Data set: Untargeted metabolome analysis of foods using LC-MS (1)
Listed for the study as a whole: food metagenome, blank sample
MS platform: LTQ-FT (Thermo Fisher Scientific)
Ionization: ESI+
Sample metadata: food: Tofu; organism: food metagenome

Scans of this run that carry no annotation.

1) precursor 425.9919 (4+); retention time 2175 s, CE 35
324.017/23.8;352.867/30.4;366.902/30.1;436.980/5.6;485.513/100.0;486.470/6.0;534.859/4.9;535.695/3.8;732.513/4.8

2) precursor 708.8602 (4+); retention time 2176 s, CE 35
504.430/12.7;620.221/10.4;622.687/4.2;651.117/7.3;652.288/18.7;677.017/3.5;756.131/18.0;793.352/26.5;863.501/4.4;869.344/100.0;929.811/5.7;1951.286/5.5;1968.454/4.2;1974.050/5.4;1976.210/33.3;1996.375/3.5

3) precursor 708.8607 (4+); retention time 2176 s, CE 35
456.227/3.3;504.571/12.8;559.018/3.4;620.270/8.2;647.895/4.0;650.921/4.8;652.454/13.5;677.251/5.2;756.248/15.9;793.472/26.8;852.647/3.1;863.582/3.8;869.523/100.0;1940.700/3.0;1964.197/3.5;1988.006/6.9;1995.197/10.0;1997.612/19.6;1999.389/3.8

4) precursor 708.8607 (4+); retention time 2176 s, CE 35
504.418/12.8;620.250/4.8;622.721/3.6;650.902/4.0;652.272/15.5;755.996/9.5;793.317/21.9;863.371/4.5;869.243/100.0;929.729/6.8;1322.604/3.3;1927.486/3.4;1956.818/4.0;1967.343/8.2;1973.802/6.6;1994.357/3.5

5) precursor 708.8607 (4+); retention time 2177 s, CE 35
504.628/16.2;620.439/8.2;650.924/4.8;651.788/3.9;652.486/16.8;674.521/3.8;677.151/3.4;756.182/18.2;793.548/29.7;863.423/4.3;869.563/100.0;929.770/4.0;1903.821/4.2;1979.755/5.3;1999.940/4.6

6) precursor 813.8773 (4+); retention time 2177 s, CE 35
763.778/12.8;768.403/24.2;786.230/11.1;789.374/26.9;790.060/11.0;803.137/16.9;971.322/22.9;989.966/12.1;990.654/12.6;994.837/13.4;1018.280/12.1;1023.724/100.0;1024.439/67.8;1028.547/20.3;1029.778/14.5;1036.614/21.3;1042.468/20.1;1046.464/15.3;1047.286/22.0;1047.934/18.4;1052.280/47.4;1982.254/12.0

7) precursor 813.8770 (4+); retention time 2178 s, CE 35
768.290/16.4;785.625/8.4;789.294/7.6;803.283/11.6;971.493/11.7;990.140/10.7;990.896/7.6;994.936/11.6;1018.157/13.1;1023.894/100.0;1024.662/20.8;1028.526/19.4;1029.229/12.4;1036.371/13.0;1042.336/8.7;1047.630/12.0;1051.919/22.4;1052.677/14.0;1907.305/8.5;1954.021/8.6;1970.030/11.2;1989.083/25.7

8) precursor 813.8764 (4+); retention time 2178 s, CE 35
768.445/6.5;785.458/8.8;789.515/13.9;802.918/12.7;965.350/7.3;971.051/15.2;971.911/7.3;984.505/6.6;990.095/16.7;1018.071/8.2;1023.011/19.1;1023.991/100.0;1036.421/8.2;1042.098/7.6;1042.912/7.6;1046.392/14.5;1047.593/34.9;1052.181/34.5;1052.959/7.0;1895.185/10.0;1929.989/7.1;1989.558/8.3

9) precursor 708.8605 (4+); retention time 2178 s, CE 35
504.491/10.8;620.185/6.6;647.729/8.7;650.980/5.8;652.178/13.7;661.667/3.7;756.135/23.0;793.292/18.3;863.093/4.7;869.283/100.0;929.513/5.4;1842.965/3.2;1927.812/4.5;1964.079/7.9;1974.337/11.3;1975.281/3.4;1996.511/7.2

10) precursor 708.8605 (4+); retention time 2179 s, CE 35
456.211/4.0;504.610/13.8;620.274/8.7;622.550/4.8;647.999/3.2;651.127/5.7;652.319/15.2;653.124/4.4;674.622/3.0;756.254/17.4;793.420/20.9;794.052/5.4;863.439/4.0;869.560/100.0;1322.535/3.1;1989.359/4.0;1995.499/4.4

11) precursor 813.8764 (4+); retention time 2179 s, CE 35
768.830/8.0;789.402/7.1;802.930/12.8;985.098/7.2;990.765/9.1;1004.659/8.5;1018.008/7.2;1023.434/24.3;1024.352/100.0;1028.206/14.9;1036.660/13.9;1047.055/14.4;1047.770/12.9;1052.426/29.0;1056.467/7.3;1922.557/59.5;1943.992/11.3;1955.132/15.8;1977.725/30.3;1989.571/13.4;1992.386/31.7;1998.305/37.1

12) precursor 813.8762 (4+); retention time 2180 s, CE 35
768.263/17.3;789.456/23.6;965.734/5.9;971.288/8.9;984.494/8.2;990.253/7.8;994.713/6.7;1004.241/7.7;1023.968/100.0;1029.037/7.8;1036.583/8.8;1041.975/6.4;1042.812/8.1;1046.331/10.5;1047.440/20.4;1048.129/6.5;1052.199/26.7;1052.893/7.2;1056.487/5.4;1061.753/7.8;1978.189/10.3;1979.655/6.9

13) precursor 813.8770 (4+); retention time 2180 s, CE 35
768.055/11.8;785.850/12.2;789.329/13.5;802.992/10.5;971.279/18.8;990.203/13.9;1018.403/9.1;1023.311/13.8;1024.094/100.0;1029.195/7.8;1030.513/9.4;1036.770/17.6;1042.219/9.3;1042.905/8.6;1047.285/13.9;1048.169/13.1;1052.187/24.6;1052.954/10.8;1949.769/10.8;1962.758/14.1;1976.450/12.2;1993.964/15.5

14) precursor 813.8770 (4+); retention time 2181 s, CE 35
785.869/21.6;803.408/14.8;971.067/25.8;972.018/15.7;984.913/17.3;990.438/15.5;1004.183/18.8;1017.917/19.5;1023.682/100.0;1024.413/95.0;1028.529/17.5;1036.959/26.4;1046.351/18.0;1047.569/37.6;1048.312/17.3;1052.254/66.6;1898.386/18.8;1939.096/21.1;1980.523/86.0;1984.450/15.3;1994.572/50.3;1995.936/50.1

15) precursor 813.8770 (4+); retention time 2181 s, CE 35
768.224/21.1;789.367/15.9;942.106/14.7;965.283/18.2;971.266/30.9;989.978/38.4;994.762/15.2;1017.951/18.5;1022.804/11.3;1023.752/100.0;1024.448/11.7;1028.183/21.4;1046.332/21.1;1047.546/36.4;1051.940/26.6;1052.641/24.7;1055.998/15.5;1061.548/15.0;1902.106/22.0;1970.871/12.3;1982.389/18.1;1985.795/13.3

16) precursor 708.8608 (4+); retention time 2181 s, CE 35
456.294/4.4;504.369/9.2;504.982/7.6;620.420/8.9;622.590/3.1;651.137/3.6;652.428/24.2;674.688/3.3;677.173/3.4;756.245/17.9;793.518/34.9;863.695/4.1;869.553/100.0;929.743/5.7;1967.507/9.6

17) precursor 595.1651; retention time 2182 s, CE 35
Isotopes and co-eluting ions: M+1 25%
271.137/100.0;433.028/65.7

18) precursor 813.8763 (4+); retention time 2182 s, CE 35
768.357/20.2;789.386/15.2;802.799/9.7;971.159/17.2;990.235/16.9;991.001/8.5;994.933/13.5;1017.620/10.4;1018.308/9.8;1023.488/59.7;1024.122/100.0;1028.509/18.0;1036.668/17.2;1041.773/9.2;1046.579/13.0;1047.601/18.7;1052.192/48.0;1055.910/12.6;1061.559/13.7;1977.227/17.0;1982.411/12.0;1994.614/10.9

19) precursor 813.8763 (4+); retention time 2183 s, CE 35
768.243/12.3;785.416/10.8;789.643/10.0;802.765/8.5;942.319/11.4;970.679/8.3;971.477/16.7;990.273/18.7;990.976/10.1;1018.158/10.6;1023.884/100.0;1024.602/52.2;1028.459/12.1;1042.443/11.2;1047.660/26.6;1052.547/35.9;1056.150/8.5;1061.879/10.5;1951.865/11.2;1988.802/10.8;1993.495/39.0;1994.870/20.5

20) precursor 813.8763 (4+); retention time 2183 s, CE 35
768.231/17.6;789.479/13.9;971.265/14.9;989.829/9.7;990.529/7.4;1018.070/16.6;1022.770/8.5;1023.844/100.0;1028.592/9.6;1036.590/9.3;1041.769/6.6;1047.146/11.1;1047.775/15.5;1052.230/28.7;1061.451/10.1;1876.188/19.7;1930.585/8.4;1951.463/8.3;1961.669/8.6;1971.795/8.7;1982.439/8.2;1991.194/7.6

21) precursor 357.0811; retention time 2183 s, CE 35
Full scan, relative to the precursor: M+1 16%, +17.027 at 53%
123.065/3.1;137.039/19.6;147.036/45.1;177.115/8.4;180.931/14.1;204.943/4.5;226.258/3.1;229.237/3.9;252.870/8.4;281.253/10.2;289.019/5.7;311.018/11.0;321.000/18.5;322.265/3.4;333.382/4.7;337.796/18.7;338.854/100.0;339.718/3.9;340.852/27.6

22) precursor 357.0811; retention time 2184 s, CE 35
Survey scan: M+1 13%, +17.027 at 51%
136.939/17.8;147.045/47.4;173.803/3.4;176.986/4.9;253.301/7.8;283.078/8.1;284.200/3.6;285.729/5.2;310.026/12.5;311.345/16.7;338.785/100.0;341.410/4.7;347.843/4.2;348.808/4.2

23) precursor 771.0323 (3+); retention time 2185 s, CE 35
574.025/16.4;638.040/72.9;653.028/22.1;656.304/19.5;719.380/36.7;720.098/30.1;727.011/15.6;756.100/17.5;784.391/23.1;819.917/27.1;874.582/71.7;875.526/26.9;910.192/25.6;978.661/49.4;979.574/31.9;984.727/24.0;1009.458/15.7;1037.475/26.1;1038.614/18.0;1898.337/29.1;1952.338/20.6;1983.121/100.0

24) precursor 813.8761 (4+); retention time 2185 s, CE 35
767.975/20.1;789.477/21.4;796.630/11.3;965.275/11.0;971.120/7.9;989.878/10.1;1003.591/8.3;1017.508/9.4;1018.137/8.6;1023.051/21.0;1023.862/100.0;1028.258/22.1;1041.511/9.7;1042.676/9.5;1046.255/9.3;1047.425/17.8;1048.046/10.4;1051.941/27.9;1052.661/9.5;1055.908/12.7;1061.346/8.4;1980.168/37.3

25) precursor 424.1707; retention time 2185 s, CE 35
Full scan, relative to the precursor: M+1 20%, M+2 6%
166.051/12.7;295.112/100.0

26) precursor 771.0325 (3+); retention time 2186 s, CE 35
638.103/80.8;652.846/28.7;656.228/24.8;690.542/34.5;719.384/62.4;720.139/41.5;727.157/40.5;784.408/30.4;819.785/41.8;874.493/100.0;875.564/39.1;902.714/34.5;910.033/47.0;910.655/50.6;978.833/78.9;984.426/52.7;1037.597/63.0;1038.625/31.6;1889.092/29.9;1935.871/74.6;1972.971/39.2;1979.791/28.5

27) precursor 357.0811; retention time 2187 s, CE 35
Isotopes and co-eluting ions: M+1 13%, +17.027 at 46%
118.884/5.2;146.891/59.5;150.137/5.8;164.059/5.1;193.008/3.6;225.970/6.1;236.153/9.5;249.271/5.1;277.252/10.2;301.339/4.0;312.117/10.1;315.814/3.5;335.084/12.9;337.960/6.2;338.710/100.0;349.276/3.8

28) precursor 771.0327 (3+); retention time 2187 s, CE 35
638.032/54.0;652.985/18.6;705.631/19.1;719.781/46.8;755.783/31.6;819.972/17.5;874.581/49.8;902.830/19.7;910.189/34.3;978.827/39.7;984.125/17.7;1037.624/34.3;1896.653/24.5;1908.425/29.5;1938.326/27.4;1943.788/20.5;1950.508/19.7;1961.216/28.4;1978.040/29.2;1980.787/100.0;1986.869/94.0;1998.846/55.5

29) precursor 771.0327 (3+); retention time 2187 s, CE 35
574.007/15.1;638.092/52.7;652.037/16.8;653.001/20.6;719.620/54.6;759.840/14.6;819.927/21.4;874.568/39.6;875.622/22.4;902.566/17.1;910.263/50.1;970.210/18.6;978.768/39.6;979.843/16.8;984.309/20.9;1037.608/25.0;1038.733/18.8;1949.710/100.0;1977.205/25.3;1988.967/16.3;1993.469/24.6;1996.915/75.9

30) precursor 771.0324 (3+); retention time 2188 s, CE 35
637.828/54.8;638.598/29.6;652.371/42.3;653.224/22.0;690.866/17.8;705.745/28.5;719.653/67.4;727.094/27.2;820.100/26.7;874.533/68.3;875.594/26.1;901.859/28.1;910.212/58.8;978.783/33.9;984.240/21.2;1037.544/40.8;1038.669/23.5;1959.000/34.8;1960.536/38.0;1988.235/28.2;1991.467/24.3;1996.682/100.0

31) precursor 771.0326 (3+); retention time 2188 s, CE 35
637.840/50.5;652.411/24.1;707.365/23.4;719.553/61.9;726.946/22.3;755.573/22.0;819.813/19.5;820.520/20.7;874.557/67.2;901.726/24.2;909.976/30.7;910.655/30.2;978.735/34.4;984.323/28.6;1037.637/39.7;1961.554/94.0;1966.766/37.9;1973.297/32.2;1974.658/100.0;1976.476/26.2;1986.851/19.6;1993.322/79.0

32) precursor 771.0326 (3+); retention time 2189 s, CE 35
493.335/19.4;638.089/93.5;653.128/31.6;656.416/29.3;690.782/26.6;719.600/100.0;720.448/19.5;727.089/38.6;820.159/42.7;874.484/69.6;875.552/42.2;910.343/65.8;911.082/30.5;978.891/63.2;979.762/26.9;984.400/29.5;1037.569/47.9;1038.574/25.8;1904.122/52.2;1959.547/25.3;1962.465/60.4;1977.743/21.1

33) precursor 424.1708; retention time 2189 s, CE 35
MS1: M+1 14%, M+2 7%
166.117/7.6;295.253/100.0

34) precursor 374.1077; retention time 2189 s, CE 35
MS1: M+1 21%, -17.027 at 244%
146.960/5.5;338.334/5.7;338.989/7.4;356.206/44.5;356.860/100.0

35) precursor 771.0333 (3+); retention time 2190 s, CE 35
638.113/85.1;690.595/32.0;719.415/51.1;720.087/45.5;727.036/32.5;755.905/34.7;784.404/34.3;820.185/40.2;874.533/100.0;875.610/32.9;902.217/27.9;910.183/84.1;979.065/88.6;984.390/38.1;1037.536/45.3;1917.156/32.2;1939.228/35.6;1958.448/28.2;1970.626/43.0;1989.090/35.5;1995.972/40.2;1998.216/69.1

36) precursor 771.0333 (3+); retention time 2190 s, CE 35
637.934/54.2;638.565/37.2;652.161/26.2;652.973/51.5;656.234/23.7;705.742/29.0;719.568/100.0;720.670/32.0;727.690/26.0;784.412/24.7;819.856/29.6;874.530/79.7;875.526/38.6;902.697/35.3;910.214/88.3;911.163/28.1;978.821/78.5;979.720/30.5;984.324/33.0;1037.540/50.3;1038.549/31.8;1987.130/24.7

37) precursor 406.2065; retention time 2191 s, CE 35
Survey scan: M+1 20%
191.041/5.0;209.132/100.0;226.972/83.7;243.828/3.3;259.215/4.8;265.188/3.5;272.915/3.3;357.249/3.2;364.724/3.3;370.254/4.8;388.136/10.7;388.992/3.3

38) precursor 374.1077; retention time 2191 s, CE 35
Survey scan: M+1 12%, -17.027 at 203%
136.140/26.7;147.954/10.5;181.075/5.6;189.057/100.0;203.160/10.0;211.102/12.1;242.278/18.8;271.206/5.4;271.994/11.6;275.776/4.8;289.187/14.4;298.971/27.5;300.373/71.6;311.059/26.1;319.146/15.4;329.133/14.0;329.799/15.9;332.098/4.8;338.216/6.6;343.049/17.3;344.346/6.1;365.218/52.9

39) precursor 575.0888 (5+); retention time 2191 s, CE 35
647.859/12.5;675.524/31.3;680.099/100.0;1940.151/9.8;1944.938/4.8;1970.916/19.7;1983.025/9.1;1991.738/17.6

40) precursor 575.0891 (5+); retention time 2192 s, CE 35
540.744/3.4;647.755/11.2;675.542/39.6;679.977/100.0;681.357/4.2;1964.775/4.3;1968.352/11.2;1984.023/9.6;1985.036/7.7;1992.179/7.2;1998.071/15.4

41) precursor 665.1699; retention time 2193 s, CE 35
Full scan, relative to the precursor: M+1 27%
255.127/38.3;417.089/22.2;459.187/3.1;503.148/100.0;579.126/5.5;647.256/3.7

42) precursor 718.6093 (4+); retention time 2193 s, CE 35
675.483/27.2;680.013/16.6;744.217/8.1;744.822/10.5;782.011/8.2;820.257/14.7;857.418/5.4;862.747/5.0;863.431/26.0;900.364/17.3;901.026/5.0;906.255/100.0;907.002/8.5;1945.606/6.4;1950.604/7.7;1958.887/9.8;1981.431/6.0;1992.212/7.5;1993.524/7.3;1994.785/6.1;1995.943/17.5;1999.055/97.1

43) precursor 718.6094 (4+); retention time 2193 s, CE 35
675.589/39.1;680.002/17.9;704.759/5.2;710.156/8.9;744.360/25.1;744.962/9.3;782.232/7.2;820.141/28.5;820.828/7.0;857.372/12.1;863.079/44.4;863.863/15.1;893.776/4.1;894.460/8.9;900.051/20.7;900.843/24.1;906.011/99.7;906.730/100.0;1916.319/5.2;1950.970/9.1;1988.353/4.7;1996.055/11.5

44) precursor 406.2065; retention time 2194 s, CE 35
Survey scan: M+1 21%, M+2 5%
191.128/7.5;209.108/100.0;227.038/18.8;360.155/8.8;364.261/3.9;371.201/4.8;388.429/5.8;391.058/6.5

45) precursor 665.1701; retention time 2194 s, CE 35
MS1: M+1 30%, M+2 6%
255.071/41.6;417.133/17.3;459.116/3.8;503.188/100.0;579.170/4.5

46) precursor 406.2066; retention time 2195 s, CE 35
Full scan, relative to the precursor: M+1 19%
167.047/4.0;191.004/5.2;209.101/100.0;227.067/20.7;273.102/4.5;371.203/3.1;388.167/4.3;396.776/8.6

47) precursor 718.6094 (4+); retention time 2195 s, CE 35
675.666/41.0;679.920/17.7;710.129/10.2;744.489/23.2;782.290/13.1;820.034/20.8;820.721/16.8;857.230/9.1;857.956/5.3;863.033/29.9;863.730/16.3;894.454/10.0;900.292/23.7;901.057/9.3;906.076/100.0;906.768/68.4;1950.744/4.9;1966.637/24.5;1977.542/4.8;1983.900/16.0;1986.676/5.5;1995.747/20.1

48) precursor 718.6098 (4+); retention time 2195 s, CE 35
675.554/22.6;680.152/10.0;744.483/16.1;782.089/6.6;820.015/12.5;820.639/4.3;857.268/4.4;863.261/25.1;863.963/3.6;894.548/3.8;900.326/20.5;906.305/100.0;1933.947/4.1;1944.348/4.5;1963.337/5.2;1971.814/6.2;1979.880/12.4;1985.230/3.8;1986.314/4.7;1989.412/4.0

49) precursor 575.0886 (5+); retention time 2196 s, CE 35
558.578/3.1;615.339/4.3;643.378/3.9;647.766/12.2;675.489/37.1;679.404/3.1;680.037/100.0

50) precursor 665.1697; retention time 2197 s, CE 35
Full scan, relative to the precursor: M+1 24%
255.090/38.4;417.191/12.4;459.196/4.0;503.167/100.0;579.133/4.4

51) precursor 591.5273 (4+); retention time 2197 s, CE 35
555.186/14.7;611.249/8.9;682.913/13.1;688.988/18.9;708.180/14.0;726.158/28.0;726.840/9.0;731.828/65.3;732.443/47.5;828.048/10.4;1844.734/17.6;1881.644/20.8;1921.386/10.6;1936.507/18.1;1953.139/98.9;1955.361/9.0;1970.935/100.0;1971.692/26.3;1975.190/35.9;1991.292/17.3;1997.958/11.2;1999.435/10.5

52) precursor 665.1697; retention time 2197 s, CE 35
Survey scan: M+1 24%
255.098/42.9;256.041/17.4;417.153/13.0;418.091/8.4;459.313/6.6;460.337/4.0;503.167/100.0;504.225/80.0;579.129/4.1;580.145/4.6;621.164/4.7;634.413/8.5;635.920/3.7;645.042/26.3;647.266/5.0

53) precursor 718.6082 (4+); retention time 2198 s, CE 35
671.314/12.1;675.548/39.1;680.194/19.9;744.494/22.0;782.603/14.1;820.388/31.2;863.171/47.2;863.804/20.8;900.309/37.5;906.037/100.0;906.750/82.4;1924.769/44.9;1944.548/11.8;1945.334/34.1;1960.295/13.6;1970.065/27.9;1975.545/70.8;1977.829/22.9;1982.215/12.9;1984.501/12.8;1992.955/22.5;1994.949/15.3

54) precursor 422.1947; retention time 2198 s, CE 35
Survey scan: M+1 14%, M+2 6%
276.036/21.2;293.139/100.0;404.201/5.7

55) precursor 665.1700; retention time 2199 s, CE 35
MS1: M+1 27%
255.051/37.9;256.085/23.2;417.087/13.0;418.241/10.4;460.084/5.2;503.174/100.0;504.258/83.4;579.156/7.0;623.400/3.7;630.677/4.5;632.343/3.1;634.391/8.1;644.845/15.6;647.256/4.8

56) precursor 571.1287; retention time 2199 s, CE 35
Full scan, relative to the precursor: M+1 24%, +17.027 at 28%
372.895/20.6;401.936/14.2;422.874/27.4;423.498/17.9;441.412/11.0;456.954/16.5;475.380/38.3;475.994/25.7;480.541/17.7;514.966/14.6;535.003/18.9;537.121/100.0;538.725/60.0;539.327/19.7;540.794/11.0;542.603/13.0;548.342/12.2;552.722/18.0;553.328/33.8;555.845/18.4;559.927/22.9;562.838/47.1

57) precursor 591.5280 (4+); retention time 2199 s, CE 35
555.303/24.1;566.564/14.5;573.493/16.1;579.300/16.2;689.257/43.8;726.410/61.7;731.845/100.0;732.481/77.5;822.726/16.5;1846.980/31.4;1888.471/39.6;1915.051/55.1;1917.399/27.5;1933.012/46.0;1958.656/29.9;1971.724/36.0;1976.817/33.3;1983.238/33.4;1987.660/27.4;1988.751/28.6;1989.766/15.2;1999.589/21.9

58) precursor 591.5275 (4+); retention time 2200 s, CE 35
521.105/17.0;555.100/11.3;563.432/6.7;579.121/17.7;683.083/7.0;688.888/18.0;693.858/8.1;695.272/10.5;700.690/6.6;707.919/7.5;726.045/47.9;731.884/100.0;732.559/10.7;822.505/7.9;823.199/8.2;1893.414/9.8;1901.005/14.5;1916.513/9.1;1953.562/6.5;1980.015/21.3;1988.757/8.3;1990.291/9.2

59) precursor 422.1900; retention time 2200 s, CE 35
276.141/20.0;293.197/100.0;404.228/8.1;408.804/3.1;412.441/4.9

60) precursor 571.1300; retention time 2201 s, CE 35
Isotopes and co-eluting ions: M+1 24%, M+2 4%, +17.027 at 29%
251.212/11.1;354.933/11.4;365.432/31.2;372.923/14.1;395.099/29.3;440.816/20.3;469.723/11.9;475.419/21.2;476.427/13.0;480.529/76.6;495.309/11.1;523.395/17.7;525.901/32.3;533.712/16.1;537.092/100.0;538.346/28.5;539.701/60.8;540.588/17.7;548.364/15.7;552.424/13.7;553.340/22.5;562.025/23.1

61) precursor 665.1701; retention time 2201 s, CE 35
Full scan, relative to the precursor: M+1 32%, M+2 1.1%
255.091/40.6;256.088/26.1;416.911/11.8;417.926/7.0;459.202/8.3;460.083/7.0;503.248/100.0;504.221/92.1;537.377/5.8;557.053/5.3;579.051/5.8;604.467/7.9;633.655/12.1;634.386/47.2;635.949/5.4;637.340/14.9;637.977/5.3;645.220/6.2;648.306/10.2;651.026/6.4;655.740/13.4;657.418/13.2

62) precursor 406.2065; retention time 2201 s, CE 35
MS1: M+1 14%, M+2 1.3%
131.941/10.8;191.950/5.6;209.116/94.8;210.135/100.0;227.178/22.3;228.141/24.0;260.957/8.9;263.159/5.2;273.258/5.0;290.170/5.0;309.033/4.8;310.733/20.7;320.062/10.3;348.277/8.4;360.835/7.1;361.822/8.9;362.955/8.3;377.368/7.1;389.329/39.3;390.124/6.3;398.477/5.7;399.437/13.1

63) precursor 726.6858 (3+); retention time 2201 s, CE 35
493.306/15.6;608.701/22.1;638.171/49.5;656.495/26.8;698.115/36.3;705.789/16.1;741.500/29.7;742.471/18.6;753.131/14.9;784.502/19.7;835.467/19.4;843.737/68.2;903.688/19.1;904.624/25.2;912.058/22.4;912.964/24.4;1917.715/21.1;1949.111/16.6;1965.391/34.3;1966.083/16.6;1970.767/27.1;1974.107/100.0
